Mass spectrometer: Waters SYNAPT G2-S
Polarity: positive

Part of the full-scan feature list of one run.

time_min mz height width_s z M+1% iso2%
3.77 161.095 1.9e3 16 - - -
3.77 477.133 1.1e3 36 - - -
3.77 335.144 1.1e3 28 - - -
3.77 229.080 9.9e2 45 - - -
3.77 211.130 7.5e2 25 - - -
3.77 221.151 5.9e2 85 - - -
3.77 266.105 4.3e2 33 - - -
3.77 214.985 3.4e2 36 - - -
3.84 423.124 2.1e3 20 1 16 -
3.84 189.090 1.9e3 25 - - -
3.84 405.112 1.6e3 16 - - -
3.84 421.107 1.3e3 21 - - -
3.84 505.124 9.0e2 28 - - -
3.84 147.044 6.2e2 28 - - -
3.84 309.131 4.1e2 20 - - -
3.84 171.079 3.1e2 16 - - -
3.90 199.179 9.1e2 16 - - -
3.90 379.133 4.1e2 32 - - -
3.98 524.254 3.9e2 33 - - -
4.04 399.159 1.4e3 40 - - -
4.04 263.125 1.0e3 40 - - -
4.04 455.185 7.9e2 113 - - -
4.10 133.063 1.3e3 23 - - -
4.10 269.102 4.9e2 36 - - -
4.10 563.239 4.1e2 20 - - -
4.18 523.249 1.4e3 28 - - -
4.18 269.189 1.3e3 36 - - -
4.18 125.985 1.1e3 283 - - -
4.18 115.964 8.7e2 138 - - -
4.18 112.955 8.4e2 214 - - -
4.23 467.149 8.5e2 28 - - -
4.23 191.939 6.1e2 140 - - -
4.31 141.069 2.0e3 17 - - -
4.31 128.061 1.7e3 20 - - -
4.31 183.116 1.7e3 13 - - -
4.31 117.069 1.4e3 21 - - -
4.31 157.100 1.3e3 20 - - -
4.31 193.084 1.1e3 25 - - -
4.31 115.053 8.3e2 21 - - -
4.31 155.085 7.7e2 20 - - -
